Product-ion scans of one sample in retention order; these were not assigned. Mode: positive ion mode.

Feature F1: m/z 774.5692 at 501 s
184.0730; 100
574.5624; 13
774.5712; 12
264.2672; 12
185.0834; 10
771.6896; 9
163.8145; 7
282.3096; 6
151.0638; 6
314.9736; 6
772.5284; 6
119.0757; 6
252.2660; 5
58.9754; 5
473.3023; 5
634.6099; 5
605.5430; 5
634.5273; 5
370.1883; 5
633.5745; 5
124.9939; 5
630.5452; 5
209.1884; 5
493.4402; 5
271.2314; 5
437.2147; 5
693.9891; 5
169.0459; 5

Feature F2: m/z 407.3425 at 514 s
407.3427; 100
264.2664; 18
182.0840; 17
184.0711; 11
89.0615; 8
205.1884; 8
87.0439; 8
124.0866; 7
125.0030; 6
143.0896; 6
195.0932; 6
96.0842; 6
177.1637; 6
189.1610; 6
154.9637; 6
337.2049; 6
137.1344; 6
180.9515; 6
187.2221; 6
280.1562; 6
181.0719; 6
195.1209; 6
121.1086; 5
319.2038; 5
186.0733; 5
163.9443; 5
265.2961; 5
107.0839; 4

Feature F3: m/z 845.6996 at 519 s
184.0717; 100
661.6088; 32
807.9938; 31
575.5088; 14
185.0739; 12
109.9331; 11
87.0419; 10
204.0859; 10
186.1274; 10
820.1663; 10
339.2940; 9
659.5528; 9
86.0953; 9
655.4676; 9
167.1823; 9
590.7875; 9
247.2364; 8
283.2689; 8
499.1660; 8
842.5110; 8
617.6064; 8
662.6144; 8
366.1527; 8
802.0445; 8
139.1155; 8
142.1162; 8
589.4716; 8
159.1413; 7

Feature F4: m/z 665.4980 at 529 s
117.0896; 100
291.2184; 26
608.3932; 24
233.1737; 21
175.1301; 21
607.3875; 21
264.2630; 16
50.0373; 15
367.2746; 15
630.6116; 15
121.1064; 14
206.1519; 14
115.0700; 14
663.4536; 14
366.1528; 13
136.0725; 13
253.1666; 13
118.0933; 13
259.1158; 13
265.2650; 13
373.2543; 13
618.6253; 13
522.4897; 12
271.2346; 12
320.2415; 12
186.1233; 12
479.4109; 11
176.1371; 11

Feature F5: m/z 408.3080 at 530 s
250.1767; 100
206.1486; 36
184.0723; 29
266.1713; 26
251.1830; 25
137.0784; 21
236.1548; 19
164.1088; 18
82.0632; 17
86.0977; 17
136.0828; 16
178.1161; 14
248.1531; 14
278.2096; 14
190.0861; 13
221.1711; 13
191.0741; 12
79.0550; 12
81.0685; 12
405.2105; 11
192.1351; 11
121.0952; 10
94.0231; 10
124.1131; 10
265.2687; 10
349.1837; 10
232.1215; 10
136.0746; 9

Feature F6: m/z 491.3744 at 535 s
489.3097; 100
363.1648; 14
429.2212; 12
102.0631; 11
291.0808; 11
146.0966; 10
456.1575; 10
105.0652; 10
133.0899; 10
103.0738; 9
185.0822; 9
196.1330; 9
328.3064; 9
132.0060; 8
488.3313; 8
314.3073; 8
489.1179; 8
211.1973; 7
219.2105; 7
359.2251; 7
283.2604; 7
451.1529; 7
409.3065; 7
421.2157; 7
446.3650; 7
184.0775; 7
335.1638; 7
210.1880; 6

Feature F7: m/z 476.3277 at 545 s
291.1158; 100
347.1780; 69
292.1125; 28
348.1735; 22
235.0498; 21
403.2111; 19
236.0529; 18
349.1927; 18
403.2403; 17
404.2384; 13
234.9284; 13
460.3574; 12
147.1123; 12
362.1962; 12
229.1539; 11
247.0833; 11
306.1216; 11
197.9774; 11
293.1196; 11
147.0472; 10
326.1201; 10
344.4268; 10
195.0931; 10
291.1655; 10
460.2934; 9
473.3584; 9
346.4256; 9
369.3129; 9

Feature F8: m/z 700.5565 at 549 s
184.0731; 100
364.2591; 14
561.4788; 13
337.2722; 12
177.1144; 12
500.0994; 11
239.2319; 11
124.9984; 10
153.1329; 10
339.2521; 10
368.2556; 10
279.2718; 9
340.2928; 9
400.4151; 9
166.0611; 9
185.0749; 9
339.2944; 9
569.0745; 9
202.9919; 9
486.2645; 9
89.0584; 9
113.1368; 9
225.2558; 9
326.2781; 9
339.1753; 9
662.4435; 9
314.1417; 9
563.5341; 9

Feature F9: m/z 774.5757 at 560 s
184.0729; 100
185.0759; 11
264.2648; 10
693.9868; 6
632.5509; 6
137.1320; 5
631.5542; 5
631.4915; 5
555.3398; 5
772.6783; 5
300.2995; 5
361.2700; 5
741.4435; 4
271.2465; 4
271.2654; 4
151.0002; 4
111.1160; 4
282.0525; 4
339.2885; 4
742.5446; 4
349.2470; 4
97.1021; 4
195.0015; 4
138.0577; 4
255.2521; 4
227.9038; 4
613.5328; 4
626.5408; 4

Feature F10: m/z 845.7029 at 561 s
184.0731; 100
661.6154; 15
807.9965; 14
185.0740; 9
146.9846; 9
843.7272; 7
87.0447; 6
843.5812; 6
845.7104; 6
203.1319; 5
219.1604; 5
358.2950; 5
549.3459; 5
191.0356; 5
467.3659; 5
118.8896; 5
662.6104; 5
311.2591; 5
663.6616; 5
589.4694; 5
643.6129; 5
437.2064; 4
487.3126; 4
479.1629; 4
636.9181; 4
688.4337; 4
378.1052; 4
389.6765; 4

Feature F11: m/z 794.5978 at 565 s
184.0727; 100
605.5553; 26
606.5512; 23
794.5989; 20
607.5620; 15
204.0834; 13
792.5859; 12
86.0950; 12
655.5748; 11
146.9802; 10
369.2365; 10
653.5541; 10
185.0757; 10
309.1025; 9
121.1042; 9
135.1189; 9
599.5021; 9
735.5304; 9
109.0972; 8
497.3513; 8
602.5724; 8
669.4661; 8
335.2110; 8
108.0922; 8
341.3000; 8
242.2885; 7
636.4515; 7
361.3266; 7

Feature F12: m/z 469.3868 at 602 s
469.3852; 100
116.0672; 17
123.0790; 15
134.0926; 14
161.9498; 14
467.3275; 12
125.0563; 11
204.0936; 11
109.1032; 10
439.4374; 10
349.1804; 10
453.3514; 10
382.3072; 10
195.1321; 9
400.9963; 9
226.2475; 9
313.2968; 9
344.9918; 8
433.2869; 8
437.2773; 8
197.9720; 8
266.2879; 8
175.1480; 7
321.8053; 7
185.1039; 7
239.1459; 7
393.3149; 7
309.0678; 5

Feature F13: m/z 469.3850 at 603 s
469.3861; 100
302.9651; 18
244.2608; 17
381.8605; 16
133.1024; 16
153.0520; 14
123.0790; 14
284.3008; 13
255.2302; 13
226.2147; 12
354.3180; 12
157.8901; 11
452.3576; 11
203.0500; 11
203.0783; 11
240.1369; 11
278.1901; 11
367.2230; 11
194.0978; 11
294.1415; 11
306.8180; 11
123.1165; 10
168.9169; 10
274.8120; 10
417.3696; 10
125.0786; 10
133.0818; 9
383.3108; 9

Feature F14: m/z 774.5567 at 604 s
184.0738; 100
756.5504; 15
771.6006; 11
185.0757; 11
634.5178; 10
264.2645; 10
631.5522; 9
445.1148; 9
133.0841; 9
772.6066; 8
772.9888; 8
167.9752; 8
311.2385; 7
121.0978; 7
693.9956; 7
426.1466; 7
600.4993; 7
726.4518; 7
719.4771; 7
521.3841; 6
647.3359; 6
770.5608; 6
195.1461; 6
443.1333; 6
580.5131; 6
186.0773; 6
356.0601; 6
661.6010; 6

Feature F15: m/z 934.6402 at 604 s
527.3029; 100
693.3611; 78
675.3478; 54
749.4320; 52
639.4298; 51
471.2423; 45
637.3015; 40
694.3680; 33
934.6351; 30
638.3148; 30
619.3031; 29
731.4108; 29
750.4288; 28
583.3602; 28
563.2219; 28
415.1775; 27
695.3778; 26
472.2432; 24
582.2372; 23
416.1784; 21
640.3110; 21
640.4359; 20
581.2446; 19
528.3002; 18
732.4219; 15
527.3652; 15
583.2440; 15
787.4783; 15

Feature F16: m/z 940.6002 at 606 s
940.5938; 100
528.2994; 47
471.2409; 36
565.2306; 24
581.2335; 23
472.2408; 22
582.2383; 21
283.9989; 20
203.1433; 20
937.8096; 18
219.1753; 17
339.3072; 16
672.0355; 15
695.3657; 15
823.5578; 15
938.1475; 15
415.1791; 15
279.1489; 15
588.5530; 14
279.2419; 14
331.1979; 14
621.2910; 14
286.7526; 14
418.3120; 14
583.3593; 14
637.4151; 14
178.8000; 13
585.3837; 13

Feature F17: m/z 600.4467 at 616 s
225.0760; 100
207.0641; 42
179.0693; 31
197.0823; 17
226.0790; 17
598.5541; 17
281.1343; 17
597.6255; 11
161.0379; 11
283.1498; 10
157.1217; 9
151.0727; 9
227.0879; 9
253.1469; 9
475.2379; 9
191.1320; 9
443.3047; 9
264.1287; 9
299.1467; 9
411.2854; 9
537.2949; 9
199.1093; 8
249.1596; 8
501.5367; 8
493.2729; 8
297.1047; 8
299.2604; 8
177.1283; 8

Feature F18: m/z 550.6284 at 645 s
550.6272; 100
282.2817; 10
154.0518; 7
211.1827; 6
298.3615; 6
135.0079; 6
531.3344; 6
87.0442; 6
177.1636; 6
300.3442; 6
177.1212; 6
546.5956; 5
184.0774; 5
228.1409; 5
361.3718; 5
119.0891; 5
440.9550; 5
534.5651; 5
84.0870; 5
296.2599; 5
205.1939; 5
502.5292; 5
547.4464; 5
231.2168; 5
257.2886; 5
314.2895; 5
280.2730; 5
337.1754; 5

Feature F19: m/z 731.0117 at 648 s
184.0755; 100
157.1222; 84
206.1393; 49
233.1762; 49
265.1860; 43
215.1666; 36
273.2065; 30
177.1187; 29
203.1256; 29
117.0888; 28
728.5129; 28
340.2927; 28
117.1082; 26
727.5741; 25
589.5430; 24
175.1405; 23
224.1562; 23
235.1539; 21
99.0825; 21
244.1611; 21
615.4938; 21
314.2932; 20
279.0866; 20
478.7975; 20
118.0912; 19
360.0317; 19
207.1521; 19
216.1778; 19

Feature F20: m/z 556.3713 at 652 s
87.0425; 100
147.1172; 90
177.1267; 90
552.6451; 80
151.0174; 73
149.1349; 72
354.3065; 70
284.3111; 67
242.2886; 64
298.1951; 64
365.4040; 63
518.3333; 63
161.0580; 62
283.2791; 60
282.1594; 59
295.1683; 59
547.3398; 58
409.8296; 57
554.6189; 57
168.0395; 56
513.2949; 56
225.0589; 53
346.1927; 51
299.2224; 50
334.1383; 50
554.5638; 50
536.5496; 47
274.2452; 45

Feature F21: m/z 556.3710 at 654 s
87.0435; 100
554.5655; 94
177.1122; 89
264.2708; 70
132.0677; 69
554.3757; 69
217.1611; 65
97.0983; 63
101.0715; 63
181.0826; 60
429.3285; 59
249.1721; 58
341.2984; 56
231.2110; 55
262.9153; 54
143.0564; 53
203.1292; 53
298.2742; 53
448.9771; 53
475.5628; 53
533.3255; 53
282.2029; 52
553.3872; 52
311.3015; 51
123.1143; 48
234.1553; 47
554.5318; 47
269.2480; 45

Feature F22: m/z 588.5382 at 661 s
588.5459; 100
283.2660; 19
251.1845; 14
287.0289; 13
342.2063; 13
120.9688; 12
322.3442; 12
100.1105; 11
203.1803; 11
585.5417; 11
132.1044; 11
87.0384; 11
236.1032; 11
385.6847; 11
209.1305; 11
415.3699; 11
577.5952; 11
211.0559; 11
313.2407; 10
369.2752; 10
427.2061; 10
508.8509; 10
546.5640; 10
569.3170; 10
399.2509; 10
377.2635; 10
325.2739; 10
384.8068; 9

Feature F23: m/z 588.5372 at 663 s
588.5410; 100
586.5461; 17
586.4973; 13
524.7290; 12
554.4824; 12
331.2083; 12
127.1163; 11
585.6032; 11
152.0793; 11
547.4507; 11
283.2599; 11
302.2141; 11
242.2790; 10
357.2757; 10
586.6970; 10
405.2262; 10
371.2443; 9
443.3457; 9
461.4153; 9
516.4652; 9
298.2840; 9
60.9704; 9
290.8702; 9
121.0516; 8
197.1083; 8
354.9686; 8
570.5258; 8
506.9861; 8

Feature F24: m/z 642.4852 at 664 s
253.0698; 100
213.0762; 28
207.0631; 26
181.0501; 25
348.9792; 24
264.2740; 24
429.2784; 24
227.1270; 20
235.1354; 19
245.2274; 19
161.0553; 18
205.1084; 18
163.0772; 18
175.1293; 17
135.0841; 17
149.1275; 17
195.0957; 16
309.1288; 16
527.3369; 16
609.5945; 16
433.3076; 16
147.1218; 16
252.2689; 16
213.1138; 15
640.6794; 15
209.0758; 15
131.0665; 15
213.0325; 15

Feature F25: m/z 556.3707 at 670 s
556.3708; 100
554.5561; 88
450.3846; 81
225.1244; 80
313.8844; 69
221.1366; 63
87.0438; 61
99.0792; 61
554.4360; 60
203.1319; 59
344.9730; 59
226.1097; 57
252.2691; 55
280.2625; 55
407.0092; 54
268.2180; 52
344.2276; 51
429.3240; 51
158.9616; 50
486.3695; 50
171.1147; 50
112.1178; 49
135.0033; 49
354.9464; 49
554.3564; 48
233.0765; 47
243.2827; 47
296.1867; 47

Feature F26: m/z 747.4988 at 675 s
709.3773; 100
710.3798; 24
184.0717; 24
603.5289; 16
747.5048; 15
711.3901; 14
744.5339; 10
133.0861; 9
269.1001; 9
605.5505; 9
688.4425; 7
214.1366; 7
480.3165; 6
606.5453; 6
250.2649; 6
186.0732; 6
451.3637; 6
216.1806; 6
95.0852; 5
155.0081; 5
233.0825; 5
651.5342; 5
745.6010; 5
112.1199; 5
267.2681; 5
287.1160; 5
209.1136; 5
546.3539; 5

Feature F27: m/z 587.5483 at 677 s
587.5486; 100
545.3614; 15
248.1687; 15
121.0714; 14
461.6761; 14
285.3033; 13
553.3224; 13
151.1052; 13
295.2466; 12
281.2450; 12
581.5182; 11
584.4316; 11
255.2350; 11
585.3114; 11
471.0084; 11
275.0851; 11
523.4005; 11
319.2177; 10
277.2224; 10
283.2856; 10
321.2596; 10
322.9078; 10
583.6198; 10
133.0838; 9
585.4933; 9
259.1669; 9
485.8522; 9
519.0165; 9

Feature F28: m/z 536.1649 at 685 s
282.2788; 100
299.0611; 70
281.0511; 41
149.0421; 41
299.3053; 33
415.0377; 30
264.2697; 27
147.0644; 26
262.2539; 25
281.3005; 24
503.0954; 22
300.3135; 17
167.0558; 16
282.0494; 16
359.0251; 16
300.0628; 14
505.1042; 14
534.5082; 13
504.0993; 12
361.0448; 11
169.0395; 11
518.4854; 11
263.2537; 11
280.2659; 11
221.0942; 10
358.0806; 10
520.1406; 10
190.0232; 10

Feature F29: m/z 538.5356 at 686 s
282.2794; 100
299.0620; 74
283.2812; 61
281.0482; 55
300.0629; 41
149.0438; 41
225.0436; 29
415.0375; 28
344.9778; 26
300.3062; 22
223.0615; 21
262.2544; 20
283.0487; 20
147.0638; 19
326.9687; 19
359.0299; 18
265.2722; 17
536.5977; 17
341.0177; 16
281.2950; 16
150.0452; 16
301.0564; 16
282.0500; 15
355.0685; 14
254.2542; 13
345.9797; 13
538.5366; 13
342.0175; 12

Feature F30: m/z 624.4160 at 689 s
495.2645; 100
551.3261; 52
496.2703; 35
439.2021; 34
264.2661; 28
552.3325; 22
607.3889; 22
608.3871; 18
344.6555; 16
609.4053; 13
383.1339; 12
313.2788; 11
439.2740; 11
495.3195; 10
551.4583; 10
366.3124; 9
495.1680; 9
197.1112; 9
389.2472; 9
133.0655; 9
340.3586; 9
359.3868; 9
172.0285; 8
117.0887; 8
245.1404; 8
333.2834; 8
111.1223; 8
395.2209; 8

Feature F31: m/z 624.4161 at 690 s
495.2647; 100
551.3278; 99
552.3312; 89
496.2718; 55
439.2012; 49
553.3322; 35
607.3969; 35
608.3860; 30
233.1721; 26
440.2063; 26
117.0895; 24
497.2841; 19
342.7794; 19
291.3044; 18
175.1391; 17
551.4227; 16
233.0308; 16
371.3362; 16
597.4494; 15
290.2061; 15
88.0444; 15
90.9745; 15
283.1917; 15
119.0868; 14
588.5667; 14
133.0906; 14
353.3039; 14
591.4976; 14

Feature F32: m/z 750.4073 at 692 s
709.3805; 100
711.3782; 73
184.0756; 59
710.3771; 48
320.1489; 29
117.0873; 26
163.0977; 23
712.3787; 23
605.5297; 21
362.2778; 17
135.0079; 16
176.9943; 16
201.1240; 16
287.1732; 16
321.1481; 16
165.1707; 15
302.1348; 15
186.0767; 15
339.2922; 15
88.0501; 15
233.1808; 15
199.1005; 14
565.5137; 14
185.0739; 14
746.8438; 14
707.5865; 14
711.3193; 14
228.1379; 14

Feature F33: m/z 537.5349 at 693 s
282.2787; 100
281.2957; 46
299.3062; 29
283.2825; 21
281.0483; 20
254.2476; 16
147.0676; 15
282.3303; 15
149.0400; 13
264.2672; 12
344.9830; 12
299.0619; 11
83.0857; 10
283.1789; 10
467.2890; 10
300.0700; 10
279.2354; 9
280.2594; 9
175.0390; 9
276.1613; 9
419.1766; 9
344.0326; 8
426.8074; 8
247.1367; 8
361.0360; 8
148.0639; 8
398.9966; 8
326.9681; 8

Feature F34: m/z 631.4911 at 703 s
631.4891; 100
474.3175; 15
586.4310; 13
319.2250; 12
530.3758; 11
587.4400; 10
628.5615; 9
531.3824; 8
81.0722; 8
586.5291; 8
593.5063; 8
534.8779; 8
185.1092; 7
410.7797; 7
118.0912; 7
629.4981; 7
239.2357; 7
111.0448; 7
297.0770; 7
207.2122; 7
428.7806; 7
87.9774; 7
629.5359; 6
134.9997; 6
199.0277; 6
356.0597; 6
486.4617; 6
523.3279; 6

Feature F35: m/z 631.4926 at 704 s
631.4922; 100
474.3117; 44
530.3727; 38
319.2260; 23
418.2475; 22
586.4404; 15
475.3180; 15
531.3823; 11
423.2538; 10
472.4420; 10
107.9661; 9
263.2408; 9
474.3773; 9
77.0372; 9
587.4431; 9
375.2532; 8
629.3951; 8
204.9862; 8
401.7845; 8
408.8642; 8
162.0504; 8
340.9127; 8
110.0749; 8
252.2344; 8
270.9859; 7
424.9282; 7
577.5226; 7
616.6041; 7

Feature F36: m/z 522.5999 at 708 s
522.5997; 100
409.1934; 15
467.3138; 14
241.2682; 13
136.1118; 13
481.1617; 13
124.0776; 12
336.3507; 12
121.1019; 12
134.0970; 12
381.3223; 12
479.4200; 12
264.2649; 11
118.0910; 11
279.8962; 11
322.3470; 11
383.3644; 11
463.3131; 11
285.1890; 10
424.4075; 10
268.3024; 10
296.3268; 10
519.2562; 10
207.0746; 10
232.1697; 9
238.1352; 9
496.4778; 9
185.0873; 8

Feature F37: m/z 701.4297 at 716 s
645.3645; 100
184.0717; 69
646.3742; 29
647.3753; 25
624.3931; 16
568.3193; 16
625.3942; 15
185.0743; 14
631.4933; 12
569.4529; 11
108.0837; 11
309.3047; 11
397.3534; 11
698.6116; 11
699.5711; 10
306.2707; 9
149.0959; 9
291.2205; 9
371.3552; 9
341.3087; 9
628.4519; 9
228.1561; 9
339.2771; 9
487.3425; 9
301.0608; 9
569.3207; 9
589.3719; 9
626.4121; 9

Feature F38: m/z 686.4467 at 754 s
560.4996; 100
561.5022; 39
562.5065; 21
117.0952; 12
561.3094; 11
683.5491; 11
319.2887; 11
152.0891; 10
199.8445; 10
157.1241; 10
317.2230; 10
297.2653; 10
560.2691; 10
146.9965; 9
131.0392; 9
243.1462; 9
535.3972; 9
683.4561; 9
683.6235; 9
282.2760; 9
311.0450; 9
475.2761; 9
381.3123; 8
558.4919; 8
560.1515; 8
559.5165; 8
601.5966; 8
481.0006; 8

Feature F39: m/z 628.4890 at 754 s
560.5013; 100
561.5055; 47
562.5110; 12
264.2681; 7
626.5952; 6
282.2903; 5
117.0930; 4
387.4310; 4
590.4976; 4
311.2940; 4
81.0667; 3
173.1515; 3
266.2843; 3
506.7804; 3
313.2806; 3
115.0733; 3
536.1565; 3
275.1576; 3
586.4806; 3
355.2788; 3
97.1040; 3
333.9491; 3
247.1301; 3
285.0079; 3
576.5005; 3
301.0646; 3
580.2821; 3
269.2379; 3

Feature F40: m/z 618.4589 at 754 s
560.5016; 100
616.5793; 36
615.5720; 16
561.5071; 16
244.1205; 15
342.1064; 15
80.9441; 14
504.5677; 14
115.0755; 14
479.9506; 13
284.2701; 13
417.1902; 12
411.1502; 11
310.3023; 11
573.3710; 11
117.0909; 11
156.1338; 10
240.0934; 10
295.1714; 10
351.2036; 10
380.3619; 9
562.5021; 9
402.9806; 9
511.2698; 9
563.5110; 9
377.2397; 9
428.3441; 9
561.5780; 9

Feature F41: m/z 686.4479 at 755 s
560.5036; 100
561.5009; 37
684.5833; 10
241.8523; 10
359.0402; 10
502.0525; 9
87.0475; 9
562.9166; 9
684.5011; 9
173.0181; 9
278.1399; 8
221.1424; 8
307.2006; 8
263.2342; 8
650.4185; 8
552.3268; 8
360.0277; 8
513.9071; 8
683.7192; 8
324.9041; 8
286.1702; 7
529.0000; 7
157.1189; 7
213.0500; 7
359.1683; 7
558.4873; 7
282.2743; 7
393.9731; 7

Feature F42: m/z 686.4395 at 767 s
686.4406; 100
617.5125; 28
561.5039; 18
553.3312; 17
684.5900; 16
108.1439; 15
496.2645; 15
498.3009; 15
666.6306; 15
312.2808; 14
619.5551; 14
281.0453; 14
87.0439; 14
222.1460; 14
261.0877; 13
538.4842; 13
620.5203; 13
206.1093; 13
425.0310; 13
495.2689; 13
661.7790; 13
552.3276; 13
197.1310; 12
278.2066; 12
481.3022; 12
497.2865; 12
526.1151; 12
549.8870; 12

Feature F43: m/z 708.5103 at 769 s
607.3860; 100
551.3290; 97
663.4429; 76
495.2656; 52
496.2698; 50
664.4531; 38
591.4996; 35
592.5040; 34
510.5570; 26
552.3364; 25
608.3965; 25
552.4110; 22
186.0800; 21
184.0708; 20
121.0932; 20
665.4620; 20
439.1933; 19
403.0086; 16
341.3054; 15
457.8655; 15
561.3802; 15
613.5079; 14
704.4932; 14
311.2976; 14
608.4607; 13
664.3580; 13
322.1617; 13
278.8731; 12

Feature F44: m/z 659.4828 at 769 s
551.3259; 100
495.2672; 87
607.3900; 75
439.2032; 40
87.0417; 36
591.4964; 36
383.1504; 17
117.0895; 17
161.1210; 17
655.6966; 15
143.0467; 14
251.0486; 14
175.1292; 13
617.1223; 12
151.0759; 12
311.1854; 12
518.4868; 12
613.4636; 11
266.2811; 11
619.8314; 11
440.2046; 11
291.2197; 11
363.1804; 11
399.2502; 10
239.1487; 10
329.2073; 10
533.3295; 10
550.3339; 10

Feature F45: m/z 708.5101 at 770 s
663.4560; 100
551.3288; 99
607.3870; 73
495.2682; 39
664.4580; 39
552.3295; 30
608.3948; 25
609.4014; 21
496.2704; 13
439.2000; 10
665.4590; 9
553.3175; 8
592.5139; 8
184.0741; 7
188.1015; 6
389.9194; 6
496.3362; 6
87.0567; 6
495.6544; 6
552.2566; 6
441.2053; 6
607.0402; 6
187.1484; 6
440.2289; 6
610.4095; 6
253.1917; 5
494.1774; 5
593.5106; 5

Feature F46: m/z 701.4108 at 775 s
184.0717; 100
495.2608; 21
253.0684; 11
253.2202; 8
158.1572; 8
309.2863; 8
562.5582; 8
575.0028; 8
411.3195; 7
551.3323; 7
218.9220; 7
699.5876; 7
560.5092; 7
621.4308; 7
491.7677; 7
698.9358; 7
87.0445; 6
643.5823; 6
697.6750; 6
149.0207; 6
607.3930; 6
400.8127; 6
67.0996; 6
485.3308; 6
169.1182; 5
471.4097; 5
579.9991; 5
694.9474; 5

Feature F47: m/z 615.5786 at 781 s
615.5856; 100
613.6516; 18
577.5214; 17
255.2403; 14
573.3795; 14
339.2881; 14
265.2510; 13
101.0675; 12
177.1241; 12
207.1208; 12
256.2379; 12
239.2357; 12
95.0776; 12
354.2543; 12
87.0430; 11
341.2912; 11
586.3756; 11
113.0566; 10
125.0741; 10
542.5420; 10
303.1727; 10
434.3062; 10
312.3160; 10
291.2201; 9
612.5195; 9
557.4124; 9
353.2449; 8
284.2638; 8

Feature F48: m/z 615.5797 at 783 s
615.5829; 100
300.8716; 15
613.5573; 14
163.1536; 13
327.0577; 13
229.1208; 13
281.2418; 13
579.5224; 12
341.2945; 12
339.2960; 11
581.2740; 11
295.2638; 11
255.2298; 11
342.3051; 11
613.7400; 11
245.0035; 10
340.2879; 10
343.2179; 10
380.2264; 10
598.3978; 10
365.9436; 10
87.0401; 9
299.2016; 9
341.2100; 9
253.9738; 9
581.5472; 9
609.9583; 9
261.1132; 9

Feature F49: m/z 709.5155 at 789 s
608.3908; 100
607.3901; 84
551.3293; 77
663.4498; 64
552.3344; 46
184.0712; 45
643.5273; 45
664.4543; 41
495.2684; 32
496.2746; 28
260.9848; 19
292.1978; 19
609.4023; 19
496.3369; 19
497.2831; 19
665.4686; 19
105.1060; 18
186.0760; 16
391.2871; 16
606.8402; 16
397.2393; 16
261.1743; 15
439.1927; 15
613.5133; 14
644.5302; 14
563.3135; 14
593.5598; 13
135.0080; 12

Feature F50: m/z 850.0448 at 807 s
807.9987; 100
809.0042; 30
575.5038; 18
184.0737; 16
810.0137; 15
264.2700; 14
126.0538; 13
667.6399; 12
466.8664; 11
225.0464; 11
204.0845; 11
584.9112; 10
646.7823; 10
661.6028; 10
194.9400; 10
377.1927; 10
662.6196; 10
288.9169; 9
523.5132; 9
339.3025; 9
704.6904; 9
287.9851; 9
378.0386; 9
575.1591; 9
605.5604; 9
481.8591; 8
221.0888; 8
311.9251; 8

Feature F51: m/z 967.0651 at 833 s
922.0094; 100
923.0093; 48
725.2120; 14
796.8215; 13
129.0487; 12
478.9356; 12
543.9440; 12
822.0900; 11
824.6797; 11
923.0938; 11
924.0059; 11
535.8656; 10
720.7970; 10
140.9595; 10
602.2539; 10
784.4910; 10
711.7475; 10
808.7449; 10
829.9800; 10
720.7383; 9
873.5577; 9
615.8724; 9
829.3444; 9
634.9365; 8
750.7321; 8
775.7961; 8
791.4437; 8
815.0377; 8

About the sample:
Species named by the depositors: Homo sapiens
MS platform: maXis
Preparation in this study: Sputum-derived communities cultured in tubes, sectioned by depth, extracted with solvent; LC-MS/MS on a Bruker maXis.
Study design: Cultured microbial communities from cystic fibrosis sputum were grown in tubes and sectioned along an oxygen gradient. Tubes were treated with antibiotics (tobramycin) or left untreated, and sections were profiled by LC-MS.
Material: sputum culture section
Treatment: untreated
Dataset: 3D WinCF Tubes
Repository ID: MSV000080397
